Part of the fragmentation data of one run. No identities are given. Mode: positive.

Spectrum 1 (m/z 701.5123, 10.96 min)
117.098,2.2%
157.109,1.5%
244.182,1.3%
322.216,1.7%
380.270,1.2%
380.769,1.5%
381.263,1.4%
389.270,1.3%
402.278,1.9%
431.302,1.5%
431.792,1.4%
433.302,1.5%
438.308,2.5%
438.818,1.7%
447.317,1.3%
460.324,1.7%
467.331,1.5%
467.828,2.6%
480.336,1.4%
489.354,2.5%
491.349,1.5%
496.858,2.7%
505.360,2.1%
507.363,1.5%
547.889,1.7%
621.445,1.6%
679.494,1.5%
701.514,100.0%

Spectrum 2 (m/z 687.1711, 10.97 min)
101.100,1.3%
117.096,1.9%
175.146,1.5%
186.135,1.5%
233.187,1.7%
350.236,1.7%
351.239,1.6%
380.767,2.1%
389.275,2.9%
409.285,3.3%
438.312,1.3%
447.323,1.9%
468.834,1.4%
496.352,1.5%
505.365,2.5%
525.385,2.5%
525.879,1.6%
555.405,1.5%
563.403,2.8%
583.419,1.8%
612.446,1.3%
621.448,3.6%
622.448,1.4%
652.958,1.4%
667.823,1.5%
679.495,3.8%
680.489,1.9%
685.475,6.1%
687.171,100.0%

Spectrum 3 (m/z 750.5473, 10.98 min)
175.146,3.9%
176.148,2.7%
221.015,2.8%
224.159,2.1%
255.169,2.4%
299.189,2.8%
359.238,4.3%
359.731,2.2%
388.272,2.6%
389.284,2.1%
395.273,2.3%
405.261,3.4%
409.293,3.8%
460.317,2.4%
467.335,2.9%
475.316,2.5%
489.346,3.1%
505.357,3.2%
540.380,2.5%
554.398,2.1%
670.633,2.3%
686.823,2.9%
687.509,3.4%
701.504,4.8%
701.846,3.7%
702.173,4.2%
702.513,4.1%
750.546,100.0%

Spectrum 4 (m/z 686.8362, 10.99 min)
115.080,1.6%
117.096,2.2%
175.141,1.6%
186.131,1.1%
215.155,2.0%
351.242,1.3%
380.268,2.5%
389.273,3.2%
400.281,1.7%
409.289,3.7%
438.309,3.5%
447.318,2.5%
467.330,1.6%
467.832,1.2%
469.324,1.2%
496.358,2.0%
496.858,2.1%
505.361,1.7%
525.375,2.5%
545.392,1.4%
554.390,1.2%
554.899,1.2%
562.407,1.2%
563.403,2.1%
564.405,1.5%
584.429,1.3%
621.448,2.6%
679.499,1.8%
686.837,100.0%

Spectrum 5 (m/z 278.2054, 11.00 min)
57.977,9.1%
91.059,35.6%
92.064,11.5%
103.096,10.0%
105.075,39.6%
106.079,8.6%
115.060,26.2%
117.075,88.9%
129.077,22.7%
141.076,21.2%
149.035,8.2%
149.110,9.9%
154.085,7.9%
155.094,33.3%
156.099,15.0%
166.084,7.9%
166.157,8.0%
170.124,8.0%
172.121,9.8%
178.088,49.3%
179.093,46.5%
190.087,11.5%
191.096,93.7%
192.103,28.1%
193.110,20.3%
203.099,19.3%
204.103,50.7%
205.112,40.6%
207.131,9.6%
216.107,8.4%
217.112,29.2%
218.119,100.0%
233.086,8.2%
233.145,74.1%
234.146,15.5%
278.205,29.3%

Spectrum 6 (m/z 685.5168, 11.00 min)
157.132,32.6%
233.186,44.2%
273.199,32.1%
313.213,40.5%
342.239,32.3%
342.735,41.8%
351.247,35.1%
371.257,54.7%
380.265,87.7%
380.767,31.9%
389.270,48.5%
409.288,64.8%
409.787,48.7%
438.311,81.7%
438.810,48.3%
439.311,32.8%
447.315,83.9%
448.319,46.3%
467.332,100.0%
467.832,36.6%
496.354,79.5%
505.364,61.7%
506.362,38.0%
563.402,42.9%
603.436,42.2%
621.455,42.7%
679.490,75.4%
680.498,35.6%

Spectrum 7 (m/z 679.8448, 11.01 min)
87.049,35.5%
117.096,31.1%
175.142,37.2%
233.186,43.8%
255.166,31.5%
313.215,58.7%
322.223,29.6%
351.244,34.4%
371.258,39.8%
380.266,100.0%
380.769,37.0%
389.273,86.6%
408.272,23.6%
409.291,61.5%
429.311,25.0%
437.300,23.4%
438.313,82.9%
438.813,47.7%
447.316,68.7%
467.335,94.7%
467.830,32.6%
487.344,21.9%
495.342,24.9%
496.362,30.0%
496.854,32.8%
505.363,40.5%
506.363,23.6%
525.379,68.7%
525.884,33.3%
526.375,27.2%
554.400,50.1%
563.403,22.3%
583.422,32.1%
583.931,27.8%
612.437,23.4%
621.452,29.1%

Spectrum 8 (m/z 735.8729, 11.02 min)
108.094,2.8%
115.081,3.5%
117.098,2.4%
229.158,2.4%
230.163,3.5%
331.220,3.3%
332.714,2.5%
366.240,3.2%
371.262,2.5%
373.263,2.6%
380.770,2.5%
424.297,4.4%
429.306,2.5%
438.320,3.1%
447.322,3.8%
452.814,2.5%
496.363,2.9%
511.351,3.5%
511.867,4.7%
525.880,3.4%
535.374,3.6%
554.400,2.8%
589.414,2.4%
627.946,2.5%
686.832,14.0%
687.172,16.8%
687.509,14.2%
687.838,7.9%
688.186,3.5%
696.746,3.0%
697.236,2.5%
711.614,2.5%
715.031,2.8%
719.735,2.5%
720.258,2.7%
735.872,100.0%

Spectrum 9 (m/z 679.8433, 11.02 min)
115.081,21.4%
117.098,20.3%
157.115,22.8%
186.136,22.9%
233.188,38.6%
244.178,19.6%
313.218,35.6%
322.230,29.9%
342.234,20.6%
351.240,51.1%
351.740,30.2%
373.253,19.6%
380.266,44.8%
380.766,37.9%
389.273,84.9%
408.278,36.5%
409.287,50.7%
409.794,48.6%
438.311,100.0%
438.814,49.6%
447.317,79.3%
467.336,71.9%
467.834,50.7%
496.357,44.3%
496.860,48.9%
497.356,47.3%
505.358,51.3%
524.378,22.8%
525.380,42.2%
525.878,19.4%
526.880,19.4%
554.398,30.1%
563.405,19.8%
583.424,42.9%
603.438,21.0%
612.947,24.7%

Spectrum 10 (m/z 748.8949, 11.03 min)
90.989,41.1%
117.099,42.8%
233.184,60.7%
342.743,39.7%
351.236,50.4%
358.234,50.9%
380.268,53.6%
390.277,42.4%
409.280,42.4%
424.783,45.5%
431.294,41.5%
446.304,100.0%
453.314,50.4%
466.326,46.9%
467.332,53.1%
475.329,40.6%
482.339,42.8%
504.354,40.2%
505.357,65.2%
512.368,52.7%
541.393,51.3%
576.417,43.8%
591.419,66.9%
695.502,43.3%
701.518,47.8%
701.854,89.7%
702.184,72.3%
702.515,55.4%
737.540,44.7%

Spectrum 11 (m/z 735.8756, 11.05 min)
170.997,1.8%
186.136,2.5%
244.181,2.0%
259.186,2.1%
313.218,1.9%
366.245,2.1%
380.245,2.2%
389.271,2.6%
419.278,2.7%
424.290,2.7%
424.800,2.3%
438.311,2.4%
438.814,2.3%
453.313,2.6%
467.325,2.1%
467.840,2.4%
473.327,2.1%
477.331,2.0%
496.361,1.9%
496.867,2.9%
505.360,1.9%
540.393,2.4%
569.911,1.8%
605.437,1.9%
651.463,2.2%
686.832,6.5%
687.169,7.6%
687.507,6.3%
687.837,6.3%
733.261,3.6%
733.528,2.6%
734.280,2.2%
735.875,100.0%

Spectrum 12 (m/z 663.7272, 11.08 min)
90.983,18.8%
176.146,16.4%
226.962,22.4%
258.965,15.5%
261.145,15.5%
309.663,17.1%
322.210,15.5%
324.709,16.2%
337.226,17.4%
366.733,17.1%
380.307,17.6%
387.920,15.2%
388.258,28.6%
395.270,25.7%
424.287,16.2%
427.163,20.9%
431.137,16.7%
436.977,16.7%
444.317,17.1%
466.345,16.4%
467.329,17.4%
483.836,16.0%
490.362,18.6%
512.346,15.5%
526.354,17.6%
534.361,18.3%
540.389,15.7%
565.387,15.2%
577.969,16.0%
583.387,16.2%
627.179,16.9%
627.388,16.9%
637.445,17.6%
663.721,100.0%

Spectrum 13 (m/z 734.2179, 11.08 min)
117.095,27.0%
172.121,31.2%
186.135,21.6%
337.231,24.3%
351.242,21.8%
380.262,25.1%
386.263,22.9%
389.271,31.0%
395.272,29.3%
395.776,24.3%
409.288,22.9%
419.285,21.6%
424.287,22.4%
438.312,30.8%
448.320,22.4%
453.313,32.0%
453.821,38.5%
467.329,34.5%
482.332,35.8%
482.835,24.1%
496.348,24.1%
505.363,41.2%
511.358,43.0%
511.859,25.6%
547.388,21.2%
621.440,25.6%
663.985,25.0%
686.835,100.0%
687.172,90.0%
687.503,45.3%
687.836,57.0%

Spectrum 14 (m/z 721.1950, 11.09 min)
107.973,5.1%
144.082,5.5%
157.107,4.6%
158.150,4.6%
166.144,4.8%
223.829,4.6%
295.215,4.6%
344.749,5.1%
364.763,4.5%
375.255,6.5%
403.273,5.0%
409.294,7.5%
409.812,4.9%
417.241,5.5%
417.428,4.6%
421.177,4.7%
438.237,5.5%
438.312,6.8%
447.322,8.2%
484.695,4.4%
518.873,4.7%
525.392,7.2%
525.866,9.1%
556.549,5.9%
605.439,8.6%
621.440,5.1%
657.483,4.6%
686.219,5.2%
698.754,4.6%
700.316,4.7%
701.517,7.6%
701.828,11.6%
716.230,5.5%
719.013,5.0%
721.195,100.0%

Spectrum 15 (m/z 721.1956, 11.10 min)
90.980,4.0%
108.091,3.6%
137.114,3.5%
151.049,3.9%
186.133,6.1%
306.198,4.2%
306.713,3.5%
373.187,4.2%
373.254,5.0%
375.251,8.1%
402.275,5.4%
430.293,3.9%
433.296,4.2%
460.326,5.1%
467.329,6.3%
476.323,3.5%
488.337,4.0%
489.860,4.6%
505.359,5.6%
518.874,5.5%
519.357,3.4%
525.884,4.7%
549.387,4.4%
567.909,3.6%
665.474,3.7%
666.598,3.6%
688.074,3.5%
701.457,3.4%
701.538,6.4%
701.845,5.1%
708.038,3.4%
708.514,5.0%
718.252,3.4%
718.756,3.5%
721.194,100.0%

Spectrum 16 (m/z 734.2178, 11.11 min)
117.097,26.0%
157.129,23.1%
244.178,25.6%
273.201,25.0%
351.241,21.5%
361.231,21.5%
380.260,31.9%
402.283,23.1%
408.282,28.2%
409.292,36.4%
419.289,27.2%
424.288,31.3%
453.809,30.3%
453.850,22.7%
467.327,29.7%
477.324,24.1%
482.331,43.6%
482.846,33.9%
489.838,25.6%
491.337,24.1%
496.357,28.0%
496.852,21.5%
505.349,39.5%
511.362,23.9%
511.866,24.1%
516.372,23.9%
540.379,31.7%
563.404,38.5%
598.430,29.0%
679.489,26.4%
686.840,68.5%
687.173,100.0%
687.507,28.8%
687.584,22.3%
687.836,36.4%
688.171,26.6%

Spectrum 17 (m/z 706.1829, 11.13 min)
107.973,8.5%
108.087,7.7%
157.119,9.7%
186.131,14.9%
273.213,14.1%
292.081,10.0%
301.237,7.6%
331.225,11.3%
343.232,10.0%
351.240,8.5%
380.244,7.7%
409.297,8.1%
409.787,8.2%
438.278,7.9%
438.317,11.7%
447.318,9.2%
467.331,11.1%
473.172,11.0%
484.344,7.7%
497.359,8.1%
505.359,14.7%
512.691,9.1%
526.373,7.9%
553.896,9.2%
562.402,7.7%
663.731,11.1%
674.494,8.7%
686.832,19.4%
687.036,8.2%
687.171,44.8%
687.505,16.6%
687.838,10.6%
691.195,8.0%
692.545,8.4%
703.986,9.0%
706.185,100.0%

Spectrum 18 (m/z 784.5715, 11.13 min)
115.080,7.7%
189.018,7.7%
195.160,9.7%
303.196,7.6%
352.229,7.9%
381.272,9.6%
409.274,9.4%
417.276,8.2%
421.221,8.1%
447.314,8.6%
449.295,7.5%
453.823,7.7%
460.345,7.5%
468.343,7.6%
505.350,13.7%
511.373,8.9%
604.406,10.7%
613.423,7.5%
628.453,10.1%
671.499,7.4%
681.515,7.7%
685.583,7.5%
687.164,13.4%
687.497,8.5%
706.869,10.4%
720.870,8.0%
722.520,8.1%
735.535,11.2%
735.863,20.3%
736.142,8.0%
736.203,19.1%
736.536,18.5%
736.865,12.8%
745.426,8.9%
782.564,8.1%
784.568,100.0%

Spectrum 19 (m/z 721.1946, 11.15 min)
184.906,1.7%
223.819,1.5%
233.195,2.5%
269.698,1.7%
351.751,1.6%
373.258,2.9%
380.268,2.2%
389.266,2.4%
400.283,1.6%
402.794,2.0%
409.791,2.6%
431.301,1.6%
433.297,2.5%
438.805,1.7%
460.319,1.7%
467.333,2.4%
489.346,4.0%
490.334,2.2%
491.348,2.0%
496.357,2.0%
525.378,2.1%
525.882,2.3%
549.391,1.8%
550.393,1.7%
563.407,2.2%
621.453,3.0%
647.478,1.5%
718.614,1.5%
721.195,100.0%

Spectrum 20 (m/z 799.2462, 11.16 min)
90.980,10.5%
117.101,9.4%
122.068,13.7%
158.975,18.9%
177.128,11.4%
199.104,11.5%
208.139,9.6%
215.164,10.4%
221.018,11.2%
304.163,11.5%
345.726,9.7%
400.287,9.4%
429.804,10.9%
437.300,9.9%
439.306,10.9%
452.813,9.4%
467.326,9.7%
490.330,15.2%
490.835,13.0%
520.867,10.2%
524.393,10.0%
527.380,9.6%
576.420,10.2%
624.134,9.6%
700.486,12.5%
721.527,11.4%
725.125,9.6%
735.880,11.0%
741.556,10.4%
750.238,11.0%
750.537,19.3%
754.873,10.0%
785.971,12.4%
795.558,17.6%
797.564,14.7%
799.251,100.0%

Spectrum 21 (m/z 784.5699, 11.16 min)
177.120,4.6%
179.126,3.8%
213.098,3.8%
216.151,3.8%
273.201,7.2%
274.713,4.6%
351.241,4.3%
431.310,3.9%
438.310,3.8%
439.312,3.9%
448.281,3.9%
476.331,4.8%
482.338,3.9%
497.345,4.3%
497.860,6.2%
504.356,6.7%
513.367,3.9%
516.891,6.4%
525.354,4.0%
533.364,3.8%
533.873,3.9%
554.414,4.8%
555.396,4.1%
584.915,7.2%
606.510,3.8%
687.174,5.6%
706.508,7.3%
721.185,3.8%
723.524,4.6%
736.216,6.2%
736.545,4.2%
736.877,8.3%
748.850,3.9%
760.883,3.9%
776.231,4.4%
784.570,100.0%

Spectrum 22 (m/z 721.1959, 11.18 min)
117.097,2.0%
208.145,2.0%
335.226,2.0%
351.242,2.1%
373.256,3.9%
375.256,2.4%
380.255,1.9%
388.264,1.7%
389.270,1.7%
431.300,2.3%
433.303,2.7%
438.309,2.6%
438.820,2.9%
447.319,2.5%
459.318,2.1%
460.326,1.7%
467.334,3.2%
489.849,1.7%
505.366,2.5%
547.388,2.2%
549.394,2.0%
554.401,1.9%
563.402,2.8%
576.419,1.9%
583.924,1.8%
605.435,2.1%
607.435,2.7%
621.452,2.8%
665.481,1.9%
721.196,100.0%

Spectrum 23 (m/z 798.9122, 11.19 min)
117.097,17.7%
151.088,19.8%
157.129,16.8%
186.130,19.6%
195.158,16.3%
226.966,28.8%
233.181,19.3%
259.141,29.3%
261.875,16.6%
316.189,16.6%
322.227,15.8%
351.260,15.8%
351.759,15.8%
381.249,32.3%
403.772,16.8%
441.180,16.6%
473.832,16.6%
481.828,18.8%
489.333,16.0%
497.346,20.4%
525.387,16.0%
547.390,16.3%
549.466,21.7%
554.375,16.0%
577.409,18.5%
706.509,16.0%
720.845,19.6%
721.184,35.9%
721.521,22.5%
722.265,17.7%
735.873,17.1%
736.040,17.9%
749.053,16.8%
751.552,15.8%
770.687,23.6%
798.911,100.0%

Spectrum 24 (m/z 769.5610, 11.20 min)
139.084,9.4%
158.977,11.2%
176.146,10.3%
306.205,10.3%
329.260,9.7%
335.228,10.5%
359.245,10.0%
361.238,10.3%
388.307,10.5%
417.277,10.3%
432.302,9.6%
437.280,9.7%
438.299,13.2%
447.321,11.1%
475.547,11.4%
518.443,11.7%
532.768,10.8%
547.384,16.7%
547.915,10.0%
562.903,11.1%
569.929,9.6%
620.450,9.3%
679.478,12.6%
706.527,11.1%
720.863,33.1%
721.204,27.8%
721.463,10.2%
721.530,15.3%
721.875,9.3%
722.214,17.6%
729.131,9.7%
736.034,10.5%
748.508,10.9%
750.184,9.9%
766.218,13.8%
769.559,100.0%

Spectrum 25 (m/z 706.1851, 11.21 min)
117.095,2.0%
247.842,1.8%
322.225,1.8%
327.250,2.2%
351.241,2.0%
351.743,1.8%
371.260,2.0%
379.254,1.9%
380.265,3.0%
389.273,3.8%
390.280,3.1%
409.285,4.3%
409.789,2.0%
429.303,2.0%
438.303,4.0%
438.810,2.6%
447.318,3.8%
467.333,4.4%
467.825,2.4%
496.291,1.8%
496.353,4.3%
505.358,3.5%
554.405,2.4%
583.930,2.0%
612.961,2.3%
621.454,2.2%
642.465,1.9%
663.467,1.8%
679.495,3.2%
687.176,2.6%
706.185,100.0%

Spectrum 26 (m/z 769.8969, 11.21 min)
99.083,3.2%
103.084,3.2%
223.814,3.8%
233.188,4.1%
234.235,3.4%
247.842,3.6%
313.213,3.2%
321.158,3.4%
350.284,3.5%
371.771,3.6%
380.256,3.3%
380.768,3.7%
386.269,3.7%
389.281,4.3%
409.285,4.0%
417.287,5.0%
447.312,5.8%
452.305,3.9%
482.373,3.8%
533.382,3.6%
534.876,3.3%
549.396,4.1%
568.961,3.4%
574.937,3.3%
579.396,4.1%
619.935,4.3%
620.467,5.1%
706.865,3.5%
717.262,3.7%
720.860,6.9%
721.188,10.4%
721.528,5.1%
722.039,3.8%
741.687,3.6%
747.497,4.0%
769.896,100.0%

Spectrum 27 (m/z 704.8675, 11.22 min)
117.098,46.6%
215.157,34.7%
233.187,37.7%
273.208,28.5%
351.746,30.3%
380.265,59.1%
389.267,81.0%
409.285,78.9%
429.312,33.3%
438.313,91.3%
438.813,52.1%
447.314,100.0%
458.326,28.5%
467.330,77.2%
467.835,29.0%
496.351,58.0%
496.859,38.7%
505.364,61.2%
524.383,30.9%
525.378,32.8%
525.885,45.0%
563.405,74.0%
583.922,52.3%
612.538,30.1%
679.497,40.1%
701.840,30.6%
702.179,44.2%

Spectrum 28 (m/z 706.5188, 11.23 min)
157.109,1.5%
175.144,1.6%
313.208,1.7%
331.232,3.0%
342.246,1.3%
351.242,1.4%
371.259,1.3%
380.271,1.3%
380.765,1.5%
389.276,3.4%
400.782,1.3%
404.263,1.5%
408.276,1.3%
409.287,4.7%
409.788,1.6%
438.308,3.9%
447.318,4.2%
467.327,3.7%
467.841,1.5%
496.853,1.7%
505.362,2.4%
525.370,1.4%
525.879,1.3%
554.894,1.3%
621.453,2.3%
679.494,1.9%
689.730,1.5%
706.520,100.0%

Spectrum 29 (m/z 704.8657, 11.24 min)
90.980,30.4%
117.097,49.3%
157.112,32.4%
186.132,48.3%
197.126,55.6%
233.187,41.3%
322.223,33.8%
331.229,36.5%
371.260,49.8%
389.270,100.0%
409.284,41.1%
409.786,42.7%
437.300,35.0%
438.311,99.5%
438.810,39.4%
447.316,83.8%
467.334,93.9%
467.834,39.1%
468.330,30.0%
496.355,70.5%
496.856,35.7%
505.358,64.7%
525.378,74.2%
525.870,38.2%
526.374,31.2%
554.407,44.0%
554.907,30.0%
563.411,36.7%
679.488,51.7%
680.495,34.8%

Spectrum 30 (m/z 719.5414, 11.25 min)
117.096,59.7%
175.143,58.6%
342.228,54.3%
364.254,66.1%
380.261,87.6%
402.272,59.1%
409.278,86.0%
409.789,83.9%
431.311,68.8%
433.297,46.8%
438.308,80.7%
447.315,82.8%
460.323,83.3%
460.822,54.3%
490.357,51.6%
491.345,72.6%
496.360,59.7%
505.365,100.0%
518.368,74.7%
525.380,68.3%
547.394,54.3%
550.403,47.9%
563.405,53.2%
583.427,46.8%
583.908,54.3%
621.457,68.8%
655.506,50.5%
679.485,60.7%
700.494,53.2%
714.039,46.8%
715.842,54.3%
716.170,45.2%

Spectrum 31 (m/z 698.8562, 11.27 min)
117.096,26.8%
158.970,31.6%
233.188,39.3%
273.203,25.9%
322.221,38.8%
331.223,37.1%
342.237,33.1%
342.731,28.1%
371.255,35.3%
380.261,42.6%
389.269,40.1%
400.284,25.4%
409.287,64.0%
409.788,26.5%
429.807,25.9%
438.311,100.0%
447.315,65.6%
448.322,27.4%
467.330,76.3%
467.828,43.0%
469.333,25.9%
496.355,52.2%
496.856,41.9%
505.362,46.7%
506.367,32.7%
524.363,26.8%
524.869,28.3%
525.378,38.8%
525.877,26.5%
553.387,25.2%
554.909,29.8%
563.401,38.2%
582.923,25.7%
583.412,42.3%
621.453,46.5%
669.477,25.9%

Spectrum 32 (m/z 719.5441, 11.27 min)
117.093,55.8%
173.132,36.3%
175.141,54.4%
179.118,50.0%
186.133,53.1%
233.179,56.6%
342.230,52.6%
351.745,43.4%
371.756,49.1%
380.265,57.1%
381.262,51.3%
402.280,43.4%
429.305,37.6%
431.300,51.3%
448.311,53.1%
460.326,52.6%
467.336,67.7%
467.833,46.9%
489.348,54.9%
489.839,54.0%
547.385,100.0%
553.380,44.2%
554.407,39.4%
576.405,37.6%
583.423,54.0%
607.425,51.3%
621.456,42.9%
678.239,67.2%
679.485,62.4%

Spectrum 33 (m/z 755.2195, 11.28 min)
87.048,5.2%
117.096,6.8%
143.091,4.3%
157.129,10.1%
226.966,4.3%
288.203,4.6%
374.259,5.1%
379.262,4.9%
395.276,5.0%
409.279,4.5%
447.330,8.9%
453.312,5.0%
453.823,4.7%
481.334,4.3%
482.339,6.2%
483.336,7.1%
540.385,7.1%
577.409,4.5%
593.424,5.4%
599.914,4.3%
679.487,6.6%
687.161,4.6%
706.191,15.4%
706.517,10.9%
706.850,35.2%
707.190,12.0%
711.486,4.5%
734.034,4.3%
743.441,4.7%
752.210,4.3%
755.221,100.0%

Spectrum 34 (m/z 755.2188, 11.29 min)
90.985,3.0%
186.137,3.0%
213.023,4.6%
224.189,3.1%
277.213,3.5%
303.189,2.9%
328.216,3.1%
361.238,3.5%
371.265,3.0%
373.286,3.0%
389.270,3.3%
409.797,5.5%
431.330,3.2%
439.315,4.4%
453.819,3.9%
459.343,3.2%
474.312,3.1%
496.364,5.3%
496.876,2.9%
547.403,3.0%
569.408,3.1%
584.418,3.0%
587.407,3.1%
642.611,4.1%
656.967,4.5%
658.466,3.2%
692.136,3.2%
706.183,26.5%
706.521,10.9%
706.640,3.0%
706.858,11.7%
707.181,6.6%
707.525,5.3%
712.111,3.1%
751.027,3.7%
755.218,100.0%

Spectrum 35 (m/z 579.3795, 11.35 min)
100.920,9.6%
120.099,8.4%
135.009,7.8%
170.041,8.8%
199.068,8.7%
203.068,10.7%
221.018,8.4%
227.103,7.4%
244.088,8.1%
273.085,8.4%
278.207,8.8%
313.191,9.1%
326.225,9.3%
327.244,9.5%
333.021,12.1%
343.181,8.4%
343.244,11.3%
344.994,7.4%
354.119,9.6%
369.260,9.6%
373.254,14.4%
379.298,8.4%
398.360,10.4%
407.226,8.4%
411.058,7.6%
453.257,8.2%
458.346,9.0%
467.822,9.3%
476.118,8.5%
507.272,7.6%
509.379,11.3%
515.088,8.1%
531.386,7.8%
572.051,10.4%
577.470,10.2%
579.377,100.0%

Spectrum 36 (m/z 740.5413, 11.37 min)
99.088,4.6%
108.099,5.2%
115.094,3.9%
117.097,3.9%
186.135,4.4%
233.187,6.3%
302.225,6.9%
325.227,6.6%
380.270,3.9%
380.766,6.9%
391.269,4.2%
395.089,4.3%
401.779,4.3%
402.277,4.6%
408.277,4.6%
408.775,4.8%
409.284,4.7%
431.299,10.4%
437.220,4.7%
461.970,5.5%
484.317,3.8%
525.383,4.1%
525.891,4.4%
547.891,3.9%
563.415,8.2%
582.415,4.3%
704.280,4.7%
721.184,5.8%
721.561,5.8%
721.899,3.9%
726.275,4.1%
733.483,4.4%
735.254,4.1%
736.779,4.6%
738.530,4.0%
740.540,100.0%

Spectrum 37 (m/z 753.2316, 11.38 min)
205.155,16.8%
233.186,19.7%
273.202,17.2%
380.260,22.9%
389.266,21.8%
402.272,23.7%
409.281,19.9%
424.789,19.5%
431.300,18.9%
438.311,24.5%
453.309,23.1%
467.338,22.0%
477.385,18.2%
482.334,26.2%
482.840,26.2%
488.354,18.0%
496.858,27.1%
505.362,19.1%
535.365,17.8%
540.385,27.7%
540.884,23.7%
546.389,28.7%
554.401,24.1%
569.403,21.2%
569.905,35.0%
599.440,21.0%
679.481,21.6%
690.517,16.4%
706.174,57.4%
706.516,100.0%
706.850,56.6%
707.178,25.1%
707.514,21.0%
729.993,18.0%
730.874,19.3%
737.524,17.6%

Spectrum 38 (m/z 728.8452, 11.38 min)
117.094,12.1%
187.009,12.7%
206.907,12.3%
209.144,11.9%
218.094,14.6%
279.016,12.3%
355.005,18.2%
359.224,13.1%
459.278,11.5%
467.344,11.9%
489.326,13.5%
518.366,12.3%
525.374,23.6%
552.722,13.3%
678.733,14.3%
686.461,12.5%
689.308,13.5%
706.180,57.6%
706.513,44.8%
706.767,17.2%
706.854,100.0%
707.202,24.2%
707.285,13.1%
707.513,14.5%
707.873,14.1%
708.496,12.3%
712.017,11.9%
725.183,11.7%
725.518,46.5%
725.864,67.1%
726.050,11.9%
726.196,42.4%
726.525,36.4%
726.583,12.1%
726.848,21.0%
726.864,16.2%

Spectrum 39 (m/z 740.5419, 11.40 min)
146.103,3.2%
221.153,3.4%
243.175,3.2%
299.184,3.0%
364.200,3.4%
365.161,3.1%
389.286,3.0%
394.280,3.0%
409.284,4.7%
431.815,3.2%
438.300,5.5%
447.313,3.2%
460.326,3.0%
467.333,4.4%
467.830,3.4%
489.355,8.5%
491.336,4.4%
505.371,3.0%
509.338,3.5%
525.380,3.6%
604.410,3.1%
621.443,3.4%
657.068,3.0%
679.498,3.8%
688.985,3.0%
699.498,3.6%
705.843,3.5%
711.055,3.1%
721.203,3.5%
721.510,4.4%
734.943,3.2%
736.755,3.7%
737.261,3.2%
740.540,100.0%

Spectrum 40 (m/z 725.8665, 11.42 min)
117.098,9.1%
175.139,6.6%
190.904,3.3%
195.158,3.4%
244.181,3.3%
322.216,3.8%
330.769,3.3%
332.224,3.1%
332.928,3.1%
351.237,3.3%
380.276,6.2%
389.271,4.2%
402.287,3.2%
409.287,3.7%
417.277,3.1%
438.811,8.8%
447.318,6.2%
467.333,4.1%
467.839,3.4%
496.355,6.8%
543.026,3.2%
554.400,3.5%
563.407,4.2%
583.422,3.3%
679.486,4.6%
698.375,3.7%
702.658,3.4%
706.182,9.0%
706.516,4.2%
706.876,6.7%
711.502,3.8%
719.249,3.9%
720.897,3.1%
725.868,100.0%

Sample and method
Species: Mus musculus
MS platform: maXis
Treatment: HMO in drinking water
Material: feces
Treatment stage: Treatment
Method: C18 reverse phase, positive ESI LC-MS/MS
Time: day of treatment: d5
Keywords: Metabolomics
